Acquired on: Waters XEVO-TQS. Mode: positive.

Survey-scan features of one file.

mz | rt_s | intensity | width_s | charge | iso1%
301.860 | 135 | 8.0e6 | 5 | - | -
301.668 | 135 | 6.8e6 | 5 | - | -
194.076 | 135 | 3.7e6 | 9 | - | -
61.137 | 135 | 3.3e6 | 9 | - | -
95.380 | 136 | 4.0e6 | 10 | - | -
99.284 | 136 | 3.6e6 | 9 | - | -
117.589 | 136 | 3.5e6 | 38 | - | -
58.449 | 136 | 3.3e6 | 12 | - | -
142.295 | 136 | 3.3e6 | 8 | - | -
199.580 | 137 | 4.7e6 | 38 | - | -
140.951 | 137 | 2.9e6 | 8 | - | -
142.871 | 138 | 4.4e6 | 54 | - | -
200.156 | 138 | 3.9e6 | 33 | - | -
142.487 | 138 | 3.8e6 | 28 | - | -
59.345 | 138 | 2.9e6 | 8 | - | -
143.063 | 139 | 5.2e6 | 124 | - | -
165.273 | 139 | 4.5e6 | 10 | - | -
110.485 | 139 | 4.3e6 | 36 | - | -
145.240 | 139 | 3.4e6 | 8 | - | -
149.656 | 140 | 5.2e6 | 30 | - | -
111.317 | 140 | 4.6e6 | 8 | - | -
128.214 | 140 | 4.1e6 | 26 | - | -
198.748 | 140 | 3.7e6 | 8 | - | -
129.814 | 140 | 3.4e6 | 11 | - | -
121.366 | 140 | 3.3e6 | 14 | - | -
129.878 | 140 | 3.3e6 | 7 | - | -
301.028 | 140 | 3.1e6 | 9 | - | -
121.302 | 141 | 4.8e6 | 29 | - | -
141.463 | 141 | 4.4e6 | 11 | - | -
278.754 | 141 | 3.8e6 | 32 | - | -
143.255 | 141 | 3.8e6 | 30 | - | -
300.708 | 141 | 3.6e6 | 7 | - | -
101.780 | 141 | 3.3e6 | 14 | - | -
283.043 | 142 | 3.9e6 | 14 | - | -
134.167 | 142 | 3.2e6 | 12 | - | -
103.892 | 142 | 2.8e6 | 11 | - | -
136.983 | 144 | 4.1e6 | 6 | - | -
133.719 | 144 | 4.0e6 | 21 | - | -
133.847 | 144 | 3.9e6 | 17 | - | -
115.669 | 144 | 3.3e6 | 9 | - | -
161.369 | 144 | 3.0e6 | 11 | - | -
100.116 | 144 | 2.8e6 | 9 | - | -
136.407 | 145 | 8.5e6 | 8 | - | -
137.239 | 145 | 5.8e6 | 5 | - | -
136.791 | 145 | 4.3e6 | 5 | - | -
282.787 | 145 | 3.2e6 | 8 | - | -
118.998 | 146 | 5.1e6 | 11 | - | -
137.111 | 146 | 4.3e6 | 7 | - | -
278.882 | 146 | 4.2e6 | 20 | - | -
137.047 | 146 | 4.1e6 | 4 | - | -
98.196 | 146 | 3.4e6 | 23 | - | -
117.525 | 146 | 3.4e6 | 9 | - | -
218.782 | 146 | 2.6e6 | 4 | - | -
136.727 | 147 | 4.8e6 | 6 | - | -
177.242 | 147 | 4.3e6 | 38 | - | -
184.283 | 147 | 4.3e6 | 28 | - | -
278.946 | 147 | 4.2e6 | 5 | - | -
61.073 | 147 | 3.9e6 | 16 | - | -
184.347 | 147 | 3.3e6 | 13 | - | -
198.684 | 147 | 3.3e6 | 12 | - | -
191.003 | 147 | 2.9e6 | 13 | - | -
136.855 | 148 | 4.3e6 | 6 | - | -
123.606 | 148 | 4.1e6 | 28 | - | -
164.313 | 148 | 3.6e6 | 18 | - | -
143.832 | 148 | 3.6e6 | 17 | - | -
156.697 | 148 | 3.6e6 | 11 | - | -
60.945 | 148 | 3.3e6 | 15 | - | -
176.666 | 149 | 5.4e6 | 178 | - | -
198.940 | 149 | 4.4e6 | 18 | - | -
134.103 | 149 | 4.1e6 | 21 | - | -
149.784 | 149 | 3.2e6 | 10 | - | -
96.468 | 150 | 5.6e6 | 106 | - | -
60.753 | 150 | 4.4e6 | 42 | - | -
102.100 | 150 | 4.2e6 | 55 | - | -
101.844 | 150 | 3.3e6 | 13 | - | -
119.126 | 150 | 3.2e6 | 11 | - | -
97.684 | 151 | 5.2e6 | 91 | - | -
123.990 | 151 | 4.6e6 | 104 | - | -
141.399 | 151 | 3.9e6 | 14 | - | -
300.708 | 151 | 3.6e6 | 11 | - | -
141.015 | 151 | 3.2e6 | 10 | - | -
144.472 | 151 | 3.0e6 | 6 | - | -
112.981 | 151 | 2.9e6 | 9 | - | -
161.433 | 152 | 4.3e6 | 25 | - | -
87.699 | 152 | 3.0e6 | 11 | - | -
282.723 | 152 | 2.9e6 | 8 | - | -
140.375 | 153 | 4.2e6 | 42 | - | -
194.012 | 153 | 3.6e6 | 9 | - | -
300.964 | 153 | 3.5e6 | 12 | - | -
199.452 | 153 | 3.4e6 | 9 | - | -
97.620 | 153 | 3.3e6 | 8 | - | -
278.626 | 153 | 3.1e6 | 13 | - | -
184.219 | 154 | 6.7e6 | 38 | - | -
141.463 | 154 | 4.6e6 | 17 | - | -
128.214 | 154 | 4.3e6 | 33 | - | -
128.150 | 154 | 3.8e6 | 19 | - | -
279.138 | 154 | 3.8e6 | 12 | - | -
144.088 | 154 | 3.7e6 | 14 | - | -
133.911 | 154 | 3.6e6 | 13 | - | -
117.909 | 155 | 4.2e6 | 32 | - | -
